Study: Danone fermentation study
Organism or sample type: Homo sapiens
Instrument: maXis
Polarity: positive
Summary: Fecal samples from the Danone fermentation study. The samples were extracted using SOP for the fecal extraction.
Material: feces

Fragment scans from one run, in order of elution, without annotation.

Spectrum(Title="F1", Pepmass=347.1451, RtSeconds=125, peak_mz=[105.0343, 121.0344, 153.0563, 154.0619, 161.0569, 165.0647, 183.0784, 185.0506, 185.0807, 186.0825, 211.0745, 214.0507, 221.9859, 225.0922, 232.0687, 233.0893, 236.0784, 243.1351, 251.1055, 275.1076, 293.0896, 311.1324], I=[170, 94, 726, 283, 104, 106, 109, 134, 999, 86, 842, 154, 91, 99, 106, 121, 129, 83, 124, 149, 106, 218])

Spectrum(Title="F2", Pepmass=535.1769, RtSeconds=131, peak_mz=[122.1004, 136.0741, 183.0351, 221.0570, 232.0720, 241.1453, 245.1121, 261.1165, 301.0779, 316.0916, 327.0829, 337.1002, 339.1268, 382.8784, 387.1107, 415.0053, 427.0746, 511.0173, 512.0164, 520.0081, 532.6702, 535.1802], I=[73, 62, 73, 81, 62, 60, 62, 102, 73, 54, 93, 56, 66, 58, 70, 64, 54, 60, 62, 73, 81, 999])

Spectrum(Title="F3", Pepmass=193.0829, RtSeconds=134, peak_mz=[105.0311, 107.0844, 117.0714, 135.0451, 154.0303, 161.0608, 182.9619, 188.9229, 193.0839], I=[89, 55, 72, 143, 116, 68, 92, 75, 999])

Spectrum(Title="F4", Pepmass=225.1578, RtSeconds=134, peak_mz=[79.0523, 97.1062, 105.0355, 114.9567, 119.0419, 136.0833, 139.9775, 148.1217, 154.9409, 167.1036, 179.1556, 179.9822, 182.9682, 183.0658, 189.0640, 205.9245, 207.1514, 208.0666, 216.0173, 225.1597], I=[87, 138, 76, 85, 87, 56, 59, 71, 65, 73, 124, 73, 48, 76, 68, 54, 420, 56, 48, 999])

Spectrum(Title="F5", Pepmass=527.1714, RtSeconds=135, peak_mz=[105.0368, 167.0273, 171.0596, 209.0341, 209.0883, 220.0712, 222.9862, 226.0666, 233.0777, 269.0542, 317.1449, 329.0883, 337.1107, 338.0489, 367.1329, 372.0998, 386.9420, 389.2319, 434.1721, 465.1712, 525.2144, 527.1744], I=[89, 78, 78, 95, 105, 92, 97, 81, 105, 130, 78, 84, 132, 243, 84, 89, 95, 76, 86, 132, 89, 999])

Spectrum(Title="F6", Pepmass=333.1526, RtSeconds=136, peak_mz=[105.0324, 149.0598, 150.0609, 168.0359, 209.1235, 269.0451, 289.1369, 315.1204, 327.0305, 333.1515], I=[125, 999, 57, 23, 22, 20, 25, 20, 30, 141])

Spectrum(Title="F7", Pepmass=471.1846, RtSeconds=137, peak_mz=[105.0280, 126.0909, 132.0622, 133.0620, 139.0364, 147.0457, 149.0140, 149.0617, 172.0079, 176.8703, 181.0752, 200.0523, 205.0557, 207.0624, 226.0707, 234.0860, 243.0907, 250.0489, 282.1039, 329.0976, 469.2079, 471.1810], I=[67, 94, 83, 67, 97, 92, 81, 108, 97, 81, 67, 67, 105, 73, 70, 89, 186, 89, 102, 102, 97, 999])

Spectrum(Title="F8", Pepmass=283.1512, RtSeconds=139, peak_mz=[110.0608, 133.0821, 164.0788, 172.0589, 178.1567, 187.1107, 209.0669, 212.1273, 215.0264, 219.0229, 221.1673, 222.9496, 233.1186, 237.9879, 240.0329, 246.0972, 247.2439, 265.1501, 271.0505, 275.1015, 281.1335, 283.1520], I=[45, 43, 63, 49, 43, 51, 51, 43, 224, 86, 64, 43, 64, 54, 43, 53, 82, 49, 56, 61, 120, 999])

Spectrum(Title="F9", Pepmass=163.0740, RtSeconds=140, peak_mz=[79.9411, 105.0322, 121.9599, 125.0965, 139.9606, 163.0743], I=[42, 481, 38, 49, 62, 999])

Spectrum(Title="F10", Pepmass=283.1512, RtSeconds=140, peak_mz=[124.0885, 125.0973, 147.0527, 150.0660, 150.1166, 155.0627, 157.0071, 162.0328, 205.0190, 205.1233, 214.0926, 215.0579, 231.1757, 236.1351, 237.0157, 243.2391, 245.0708, 253.8211, 265.1344, 266.1492, 281.1290, 283.1516], I=[85, 71, 88, 105, 71, 71, 85, 71, 105, 110, 102, 88, 91, 74, 82, 76, 79, 71, 85, 127, 195, 999])

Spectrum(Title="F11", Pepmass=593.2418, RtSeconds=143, peak_mz=[89.0568, 235.1436, 244.1286, 281.1323, 283.1523, 327.1292, 328.1016, 337.1107, 338.0976, 365.1446, 374.0395, 399.1513, 413.1612, 447.1772, 453.9595, 495.0846, 502.1581, 533.4553, 540.0149, 571.1966, 575.1671, 593.2377], I=[85, 109, 83, 156, 199, 83, 119, 219, 107, 160, 78, 156, 75, 102, 83, 75, 75, 75, 73, 83, 73, 999])

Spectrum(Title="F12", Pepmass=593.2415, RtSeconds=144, peak_mz=[161.0217, 181.0553, 185.0900, 203.0552, 273.0456, 276.1038, 277.0768, 279.1193, 281.1292, 282.1340, 283.1536, 285.1297, 285.1640, 331.0930, 337.0975, 349.1113, 367.0671, 367.1578, 569.0507, 573.1567, 591.1702, 593.2460], I=[124, 77, 103, 77, 92, 127, 77, 195, 367, 100, 230, 343, 109, 95, 260, 142, 80, 74, 83, 98, 142, 999])

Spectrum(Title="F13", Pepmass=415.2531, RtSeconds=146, peak_mz=[87.0482, 89.0609, 105.0350, 131.0476, 133.0858, 177.1084, 182.0597, 218.0986, 219.1549, 221.1381, 223.0200, 231.0650, 241.1046, 249.0856, 251.0562, 278.0984, 283.1684, 301.1173, 348.1162, 351.1987, 399.0441, 415.2507], I=[85, 458, 65, 70, 864, 258, 78, 73, 75, 100, 65, 85, 80, 65, 80, 93, 70, 68, 70, 83, 85, 999])

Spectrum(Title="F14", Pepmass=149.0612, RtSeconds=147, peak_mz=[88.0085, 95.0481, 105.0334, 131.0766, 131.9868, 138.9842, 145.0117, 149.0594], I=[16, 11, 221, 17, 20, 11, 16, 999])

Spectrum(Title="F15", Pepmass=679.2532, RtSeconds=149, peak_mz=[133.9749, 163.0776, 193.1213, 236.0874, 247.0492, 258.1219, 337.1030, 338.1069, 363.9973, 365.1367, 366.1411, 367.1405, 371.1206, 417.9290, 430.0398, 471.2153, 567.0449, 574.8018, 585.4883, 590.2017, 603.3328, 668.3747], I=[41, 25, 33, 31, 26, 28, 382, 82, 38, 999, 215, 44, 26, 26, 29, 42, 29, 28, 42, 31, 36, 27])

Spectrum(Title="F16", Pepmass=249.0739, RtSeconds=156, peak_mz=[107.0486, 124.0723, 128.0613, 145.0661, 147.1197, 159.0089, 159.0818, 176.0454, 177.0191, 178.1317, 185.0704, 197.0131, 203.2367, 204.0726, 216.0684, 224.0650, 233.1304, 236.9118, 238.9610, 243.9630, 245.1617, 249.0723], I=[48, 53, 50, 64, 50, 60, 50, 50, 58, 55, 46, 69, 50, 53, 51, 57, 57, 58, 57, 48, 53, 999])

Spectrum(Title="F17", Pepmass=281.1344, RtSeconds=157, peak_mz=[84.0786, 107.0483, 111.0582, 139.0356, 139.1143, 146.0609, 153.0054, 165.0841, 195.1057, 196.0855, 212.0484, 219.1133, 225.9977, 241.0285, 251.1281, 254.0451, 256.0870, 266.1479, 267.0508, 278.9733, 279.1560, 281.1359], I=[82, 116, 66, 207, 66, 85, 82, 101, 82, 88, 113, 91, 129, 75, 163, 116, 126, 101, 113, 72, 79, 999])

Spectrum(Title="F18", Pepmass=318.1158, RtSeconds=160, peak_mz=[82.0398, 113.0039, 119.0172, 123.1178, 129.0541, 149.0571, 150.0640, 155.1049, 165.0545, 193.0436, 209.0537, 223.1046, 235.0322, 243.0882, 245.0822, 251.0782, 258.0827, 261.0663, 271.0524, 287.1196, 299.1114, 303.1852], I=[84, 90, 76, 76, 155, 532, 999, 95, 114, 84, 90, 76, 114, 130, 84, 119, 98, 87, 81, 179, 171, 87])

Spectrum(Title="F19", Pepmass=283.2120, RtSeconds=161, peak_mz=[100.1103, 112.0858, 113.0835, 115.0767, 119.0862, 123.0405, 135.1187, 156.0108, 163.0774, 180.0698, 190.0412, 215.0247, 221.0576, 223.0653, 238.0381, 247.2399, 251.1254, 267.0562, 267.1206, 271.0538, 281.1299, 283.2127], I=[57, 911, 41, 39, 47, 122, 47, 62, 41, 46, 45, 62, 57, 50, 79, 58, 225, 54, 62, 55, 70, 999])

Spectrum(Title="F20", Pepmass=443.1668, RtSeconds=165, peak_mz=[102.0679, 134.0728, 181.1935, 188.0764, 230.0762, 233.0777, 234.0785, 247.1426, 261.1600, 265.1230, 281.1949, 282.0714, 293.1466, 301.1448, 311.0469, 335.1381, 354.2133, 359.0317, 397.0807, 413.1744, 433.1282, 443.1733], I=[54, 65, 52, 56, 54, 161, 56, 71, 106, 54, 50, 56, 54, 67, 61, 63, 63, 77, 56, 61, 81, 999])

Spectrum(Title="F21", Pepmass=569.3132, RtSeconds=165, peak_mz=[133.0859, 151.0376, 179.0760, 192.8210, 197.0061, 207.0604, 215.0282, 249.1094, 268.1345, 273.0662, 329.0763, 338.1071, 343.1742, 359.0800, 395.1415, 401.1515, 411.0702, 422.0272, 432.8789, 477.4839, 484.6716, 569.3171], I=[49, 52, 49, 49, 42, 42, 73, 111, 50, 44, 44, 67, 55, 49, 53, 49, 45, 58, 50, 62, 44, 999])

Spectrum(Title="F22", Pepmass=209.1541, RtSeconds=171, peak_mz=[93.0715, 96.0833, 98.9726, 100.0735, 105.0348, 109.1002, 123.0830, 123.1234, 133.9650, 138.1328, 139.0627, 139.1161, 140.1003, 149.0583, 151.1113, 159.0068, 163.1184, 182.9928, 187.0631, 191.1377, 192.1064, 209.1521], I=[91, 88, 85, 71, 224, 130, 227, 124, 80, 106, 103, 121, 80, 999, 277, 109, 80, 97, 82, 74, 74, 595])

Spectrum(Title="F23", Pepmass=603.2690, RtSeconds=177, peak_mz=[209.0482, 227.0596, 245.0695, 246.0738, 263.0800, 264.0821, 415.1638, 416.1687, 417.1681, 433.1730], I=[44, 132, 313, 22, 365, 63, 999, 138, 47, 82])

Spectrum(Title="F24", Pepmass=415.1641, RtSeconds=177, peak_mz=[84.0435, 163.0408, 171.0326, 181.0508, 182.1331, 190.0639, 205.0879, 209.0479, 210.0626, 227.0613, 245.0719, 246.0726, 263.0788, 263.1281, 264.0807, 265.0829, 281.0871, 320.6635, 342.1443, 405.1953, 413.2560, 415.1637], I=[43, 179, 114, 85, 44, 53, 42, 144, 42, 265, 901, 162, 999, 55, 92, 41, 50, 40, 43, 59, 78, 927])

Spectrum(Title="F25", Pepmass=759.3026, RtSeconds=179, peak_mz=[138.0649, 216.0916, 239.0428, 273.0509, 285.0721, 369.0546, 372.4134, 383.0610, 441.1416, 445.1818, 446.1901, 447.1966, 459.1607, 529.1688, 535.1702, 560.7950, 585.1749, 595.1564, 606.1887, 655.2272, 713.8077, 756.3664], I=[123, 113, 94, 91, 123, 87, 87, 100, 97, 999, 184, 142, 116, 87, 91, 133, 110, 116, 91, 87, 107, 113])

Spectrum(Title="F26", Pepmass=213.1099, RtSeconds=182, peak_mz=[79.0521, 84.9587, 99.0426, 107.0494, 114.0277, 121.0983, 141.0504, 147.0519, 149.0135, 159.1140, 163.0269, 166.1202, 172.0453, 173.0427, 175.1901, 183.9155, 191.0337, 195.1199, 202.0540, 209.0635, 211.0708, 213.1085], I=[70, 44, 44, 110, 91, 47, 72, 119, 44, 47, 65, 40, 101, 72, 51, 61, 51, 54, 147, 47, 178, 999])

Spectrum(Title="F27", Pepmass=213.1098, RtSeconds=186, peak_mz=[85.1035, 95.0826, 105.0340, 106.0357, 111.0445, 119.0870, 120.9830, 125.0596, 129.0717, 149.0600, 150.0625, 150.9715, 151.0321, 151.0656, 152.0294, 152.0641, 154.9993, 164.0650, 167.0158, 172.9687, 197.0134, 213.1099], I=[32, 41, 344, 425, 73, 57, 40, 40, 40, 702, 999, 38, 41, 76, 51, 37, 41, 38, 41, 61, 33, 685])

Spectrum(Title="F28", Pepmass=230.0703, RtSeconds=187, peak_mz=[77.0384, 95.0490, 100.9904, 105.0336, 106.0363, 145.0172, 149.0595, 150.0622, 160.9907, 163.0273, 179.0007, 181.0387, 197.0112, 198.0123, 207.0538, 212.0983, 215.0220, 216.0231, 225.0643, 230.0698], I=[17, 22, 15, 579, 70, 19, 151, 131, 62, 72, 122, 51, 222, 22, 60, 36, 367, 17, 59, 999])

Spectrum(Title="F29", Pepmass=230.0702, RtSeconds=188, peak_mz=[77.0391, 95.0469, 105.0332, 106.0363, 149.0595, 150.0623, 160.9903, 163.0273, 179.0006, 180.0110, 181.0378, 197.0121, 198.0149, 207.0525, 212.0993, 215.0226, 216.0273, 217.0280, 225.0645, 230.0704], I=[14, 15, 522, 37, 165, 98, 40, 40, 87, 13, 57, 181, 15, 67, 24, 300, 33, 14, 54, 999])

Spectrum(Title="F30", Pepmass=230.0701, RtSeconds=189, peak_mz=[77.0386, 95.0482, 105.0337, 106.0361, 117.0001, 145.0166, 149.0597, 150.0625, 160.9929, 163.0290, 179.0009, 180.0023, 181.0376, 197.0115, 207.0526, 212.1032, 215.0224, 216.0286, 225.0654, 226.0710, 230.0702], I=[41, 13, 540, 79, 13, 13, 250, 103, 40, 64, 147, 21, 70, 212, 53, 18, 422, 48, 99, 13, 999])

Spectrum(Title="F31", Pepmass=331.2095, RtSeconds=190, peak_mz=[95.0458, 105.0319, 110.8971, 149.0598, 150.0648, 187.1090, 197.0093, 224.0858, 225.0900, 230.0674, 268.9955, 269.3163, 273.1062, 277.0868, 288.1253, 297.2162, 315.1239, 319.1045, 329.1899, 331.2089], I=[29, 32, 34, 999, 89, 20, 26, 28, 23, 31, 23, 20, 24, 22, 26, 24, 29, 21, 58, 905])

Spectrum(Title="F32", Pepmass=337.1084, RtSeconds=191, peak_mz=[105.0323, 149.0571, 157.0849, 160.9897, 167.1121, 179.0050, 197.0137, 215.0230, 230.0695, 231.0704, 232.0665, 243.0816, 263.1248, 267.0507, 285.0720, 295.0522, 300.1913, 313.0587, 317.1171, 335.1825, 337.1048], I=[11, 6, 6, 6, 5, 7, 6, 19, 118, 10, 20, 5, 7, 14, 11, 7, 6, 13, 7, 19, 999])

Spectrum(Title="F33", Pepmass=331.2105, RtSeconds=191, peak_mz=[105.0335, 111.1147, 121.0682, 149.0596, 150.0625, 151.0941, 163.1220, 167.1066, 181.0379, 208.2475, 212.0130, 229.0757, 230.0589, 241.0862, 253.0570, 282.0793, 284.1456, 303.0479, 309.1131, 315.1312, 329.1948, 331.2113], I=[25, 22, 27, 999, 75, 35, 24, 28, 22, 27, 23, 51, 32, 26, 23, 35, 24, 29, 26, 25, 34, 483])

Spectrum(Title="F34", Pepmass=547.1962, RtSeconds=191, peak_mz=[181.0498, 233.0784, 337.1045, 338.1050, 339.1138], I=[20, 135, 999, 175, 35])

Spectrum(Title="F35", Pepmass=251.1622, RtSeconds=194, peak_mz=[129.9781, 137.0950, 137.1357, 163.0505, 164.0677, 166.9100, 169.1175, 182.9880, 191.0201, 203.9328, 204.0137, 206.1207, 209.0732, 209.1171, 215.0179, 217.1631, 223.1898, 229.9460, 234.1384, 247.1354, 249.1096, 251.1604], I=[71, 68, 87, 61, 93, 77, 64, 74, 103, 87, 97, 106, 103, 74, 110, 93, 116, 64, 93, 81, 84, 999])

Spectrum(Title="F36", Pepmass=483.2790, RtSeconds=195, peak_mz=[89.0588, 114.0649, 131.0513, 133.0855, 144.0751, 151.9200, 155.0987, 155.9667, 166.0898, 177.1109, 188.1045, 189.1090, 199.1250, 210.1189, 215.0223, 221.1431, 232.1328, 261.2486, 265.1555, 458.2286, 480.2566, 483.2792], I=[999, 174, 113, 525, 470, 128, 247, 150, 721, 403, 358, 226, 147, 202, 165, 556, 269, 119, 153, 128, 144, 159])

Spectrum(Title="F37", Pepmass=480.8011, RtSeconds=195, peak_mz=[89.0601, 101.0168, 131.0715, 133.0840, 134.0886, 144.0770, 149.0582, 155.0968, 173.1349, 177.1127, 178.1192, 188.1044, 199.1244, 200.1302, 210.1166, 212.9831, 232.1285, 267.1614, 283.1815, 327.1912, 433.1634, 479.2612], I=[999, 92, 106, 541, 130, 249, 116, 130, 92, 452, 141, 414, 233, 89, 257, 95, 125, 176, 154, 103, 103, 246])

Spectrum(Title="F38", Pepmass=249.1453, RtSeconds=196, peak_mz=[105.0325, 115.0552, 139.0778, 143.0848, 156.9779, 167.0251, 170.1052, 198.0454, 203.2357, 209.0666, 210.0710, 211.0163, 211.0644, 215.0136, 216.0257, 220.0999, 223.1485, 227.0649, 230.1861, 231.0558, 231.1489, 249.1481], I=[71, 55, 74, 49, 52, 85, 52, 46, 68, 55, 63, 63, 60, 44, 60, 131, 46, 76, 63, 57, 109, 999])

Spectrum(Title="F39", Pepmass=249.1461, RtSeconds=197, peak_mz=[79.0522, 97.0626, 99.0789, 105.0308, 129.0476, 133.0900, 138.0534, 144.9964, 148.0669, 153.0042, 165.1458, 169.0494, 175.1026, 178.9887, 203.0716, 207.1381, 209.0213, 215.0209, 216.0591, 224.9825, 225.0294, 249.1470], I=[51, 70, 128, 140, 91, 54, 63, 54, 72, 54, 51, 75, 75, 68, 58, 72, 56, 112, 93, 63, 56, 999])

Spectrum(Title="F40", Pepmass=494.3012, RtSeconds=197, peak_mz=[89.0597, 102.0669, 109.0704, 133.0851, 133.1491, 155.0990, 163.0746, 168.1082, 175.0997, 177.1111, 199.1281, 217.0865, 221.1389, 239.1510, 243.1497, 250.0719, 251.0847, 285.0300, 310.2065, 334.0960, 399.1060, 453.1412], I=[464, 51, 66, 999, 58, 247, 58, 166, 76, 691, 134, 49, 244, 63, 91, 52, 59, 78, 61, 63, 52, 59])

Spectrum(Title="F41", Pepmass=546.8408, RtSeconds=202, peak_mz=[87.0435, 89.0593, 90.0632, 133.0881, 151.0340, 155.0984, 166.0878, 177.1083, 188.1052, 221.1406, 232.1270, 233.0788, 233.1129, 254.1428, 276.1587, 309.1931, 337.1033, 338.1054, 339.1098, 451.1732, 527.4791, 545.2988], I=[27, 176, 29, 97, 25, 22, 33, 36, 39, 40, 37, 152, 26, 42, 26, 21, 999, 182, 43, 31, 29, 27])

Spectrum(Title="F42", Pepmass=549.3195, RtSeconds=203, peak_mz=[89.0605, 133.0828, 144.0772, 177.1141, 188.1043, 197.0156, 221.1444, 233.0762, 233.1113, 234.0819, 254.1531, 265.1645, 267.0535, 337.1040, 338.1069, 339.1114, 365.1471, 384.2707, 402.9978, 445.0786, 527.0001, 547.3135], I=[129, 35, 36, 62, 39, 22, 41, 160, 39, 38, 34, 25, 22, 999, 226, 48, 25, 23, 22, 22, 41, 29])

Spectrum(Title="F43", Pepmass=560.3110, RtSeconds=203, peak_mz=[89.0593, 133.0869, 134.0919, 232.0977, 232.1241, 233.0704, 234.0908, 235.1241, 249.1438, 329.1895, 337.0966, 362.9616, 381.1592, 527.2574, 544.2343, 549.3325, 549.8124, 557.3027, 557.8000, 557.8298, 558.3298, 560.3095], I=[72, 114, 43, 39, 72, 43, 42, 44, 56, 42, 49, 40, 69, 43, 40, 101, 78, 116, 66, 103, 81, 999])

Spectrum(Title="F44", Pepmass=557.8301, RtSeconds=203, peak_mz=[102.0823, 133.0841, 177.1106, 232.1205, 233.0802, 237.0785, 277.0993, 331.0364, 337.1028, 361.1304, 364.2180, 401.1964, 409.0611, 416.9082, 424.7629, 451.0820, 477.1063, 527.3114, 542.0978, 546.5452, 549.3171, 557.8278], I=[234, 546, 304, 265, 320, 250, 375, 258, 242, 234, 289, 328, 250, 265, 258, 273, 234, 242, 281, 250, 468, 999])

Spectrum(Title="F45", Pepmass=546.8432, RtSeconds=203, peak_mz=[89.0586, 133.0873, 233.0770, 337.1053, 338.1085, 339.1122, 545.2718], I=[43, 44, 157, 999, 171, 32, 20])

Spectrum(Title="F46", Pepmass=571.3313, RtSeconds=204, peak_mz=[87.0440, 89.0609, 133.0858, 134.0845, 144.0768, 166.0908, 177.1122, 188.1004, 210.1185, 221.1395, 232.1296, 254.1542, 261.1003, 265.1722, 298.1733, 321.0603, 337.1043, 365.1349, 407.0626, 518.3487, 525.1832, 569.3070], I=[147, 642, 999, 119, 384, 149, 364, 164, 273, 311, 207, 104, 164, 111, 129, 109, 374, 572, 109, 126, 116, 152])

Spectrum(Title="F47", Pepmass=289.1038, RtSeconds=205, peak_mz=[105.0328, 127.1397, 137.1334, 138.9954, 140.9801, 142.0547, 151.0642, 156.0831, 159.0889, 166.0901, 192.1431, 200.1100, 203.0929, 211.1722, 217.0784, 245.1663, 253.0865, 261.0747, 271.1541, 275.1455, 276.1429, 289.1069], I=[46, 44, 39, 56, 41, 59, 42, 44, 42, 103, 47, 71, 41, 51, 44, 41, 56, 41, 78, 49, 41, 999])

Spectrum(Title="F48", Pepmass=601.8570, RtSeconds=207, peak_mz=[101.0664, 121.1063, 133.0864, 144.0771, 149.0614, 177.1127, 188.1104, 199.0922, 277.1642, 283.1556, 289.1045, 290.1057, 337.0976, 351.1348, 385.2044, 495.6752, 590.8607, 591.3586, 593.3436, 593.8420, 599.8770, 601.8536], I=[169, 174, 474, 300, 220, 638, 235, 188, 174, 183, 886, 183, 230, 174, 188, 230, 183, 202, 502, 225, 267, 999])

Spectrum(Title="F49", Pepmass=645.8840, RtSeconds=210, peak_mz=[89.0572, 133.0665, 133.0815, 144.0766, 149.0560, 177.1124, 191.0684, 207.0459, 221.1383, 243.1062, 276.1554, 276.7066, 285.1273, 303.1149, 315.1266, 333.1628, 337.1053, 637.3800, 637.8676, 638.3691, 643.9138, 645.8793], I=[114, 87, 128, 72, 141, 70, 74, 77, 74, 95, 72, 70, 83, 79, 134, 178, 999, 74, 215, 81, 120, 445])

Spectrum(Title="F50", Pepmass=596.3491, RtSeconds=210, peak_mz=[166.0855, 184.0727, 211.1236, 212.1316, 225.1474, 270.1355, 271.1364, 272.1552, 285.1597, 343.1638, 344.1716, 345.1796, 346.1806, 407.0520, 468.2523, 469.2541, 470.2642, 471.2676, 593.2327, 593.3318, 594.3339, 596.3479], I=[72, 50, 141, 60, 51, 50, 44, 45, 227, 399, 811, 928, 193, 40, 114, 62, 612, 145, 41, 999, 498, 464])

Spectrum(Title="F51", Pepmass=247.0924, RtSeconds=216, peak_mz=[84.9529, 135.0809, 171.0966, 181.0393, 197.0074, 221.1125, 229.1135, 233.1038, 247.0927], I=[35, 37, 63, 43, 104, 82, 41, 59, 999])

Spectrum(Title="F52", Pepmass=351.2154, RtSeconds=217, peak_mz=[107.0751, 123.0674, 145.8922, 151.0956, 181.9792, 183.0991, 197.1153, 205.1311, 211.1080, 260.2638, 263.1196, 264.1623, 270.0373, 271.0618, 293.0096, 297.1069, 303.1813, 309.0677, 333.2050, 349.1585, 349.1961, 351.2141], I=[25, 25, 28, 62, 22, 22, 27, 25, 37, 24, 34, 32, 22, 29, 22, 30, 27, 24, 72, 73, 274, 999])

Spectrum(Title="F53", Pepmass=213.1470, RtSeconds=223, peak_mz=[106.0345, 108.0876, 119.0823, 125.9868, 126.1012, 133.1086, 135.1123, 137.0535, 137.1350, 143.9984, 149.0606, 150.0630, 154.0991, 162.0070, 165.9816, 167.9542, 168.1317, 171.1068, 176.1585, 182.1358, 195.1319, 213.1456], I=[102, 34, 42, 34, 46, 66, 51, 51, 46, 53, 99, 182, 41, 34, 36, 48, 34, 49, 58, 65, 48, 999])

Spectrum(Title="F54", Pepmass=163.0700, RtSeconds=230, peak_mz=[95.0389, 105.0325, 106.0383, 110.9738, 137.0589, 145.0619, 149.0690, 151.0679], I=[71, 999, 121, 159, 125, 192, 167, 155])

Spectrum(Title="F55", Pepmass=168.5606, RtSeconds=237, peak_mz=[91.0513, 95.0466, 96.9975, 99.0457, 105.0340, 106.0344, 112.9918, 115.0062, 126.0584, 147.0319, 147.9799, 148.0488, 151.0313, 156.0418, 157.0302, 157.0517, 166.0574], I=[31, 29, 45, 40, 999, 51, 48, 74, 66, 29, 29, 45, 40, 37, 40, 323, 337])

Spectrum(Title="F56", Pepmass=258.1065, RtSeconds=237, peak_mz=[105.0334, 106.0364, 117.0890, 118.0959, 160.9916, 163.0743, 164.0767, 179.0011, 191.0596, 196.8112, 197.0131, 197.0843, 198.0192, 201.0043, 206.0885, 207.0892, 209.0646, 215.0226, 216.0226, 240.1305, 255.0577, 258.1033], I=[217, 47, 39, 43, 122, 152, 126, 118, 44, 27, 362, 251, 43, 31, 114, 58, 60, 563, 35, 43, 30, 999])

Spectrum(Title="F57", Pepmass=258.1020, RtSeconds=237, peak_mz=[105.0341, 106.0369, 117.0905, 118.0953, 145.0690, 160.9914, 163.0741, 164.0778, 177.0687, 179.0021, 191.0605, 197.0117, 197.0832, 198.0137, 206.0887, 207.0545, 209.0701, 215.0226, 216.0268, 233.0295, 240.1301, 258.1011], I=[165, 32, 74, 49, 23, 83, 161, 93, 28, 199, 102, 445, 239, 51, 156, 27, 62, 623, 58, 21, 42, 999])

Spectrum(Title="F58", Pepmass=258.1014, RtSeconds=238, peak_mz=[105.0334, 116.9995, 117.0943, 118.0933, 145.0686, 160.9905, 163.0739, 164.0775, 173.0495, 179.0016, 189.0452, 191.0581, 197.0109, 197.0833, 206.0882, 209.0666, 215.0221, 216.0254, 233.0290, 240.1298, 255.0583, 258.1014], I=[129, 31, 64, 50, 28, 91, 132, 92, 41, 231, 28, 30, 410, 252, 185, 103, 490, 91, 49, 46, 33, 999])

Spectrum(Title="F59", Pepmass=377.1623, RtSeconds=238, peak_mz=[105.0331, 160.9911, 179.0018, 197.0120, 197.0841, 206.0899, 215.0218, 258.1015, 259.1044, 295.0840, 313.0956], I=[25, 23, 62, 76, 35, 35, 101, 999, 71, 61, 34])

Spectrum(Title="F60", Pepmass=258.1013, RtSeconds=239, peak_mz=[95.0462, 105.0332, 106.0372, 117.0043, 117.0921, 145.0681, 154.0762, 160.9908, 163.0737, 164.0790, 179.0037, 191.0577, 196.9763, 197.0124, 197.0848, 201.8234, 206.0906, 209.0666, 215.0229, 216.0276, 240.1277, 258.1003], I=[39, 211, 38, 49, 52, 45, 38, 98, 123, 118, 116, 49, 31, 280, 72, 31, 150, 29, 486, 76, 49, 999])
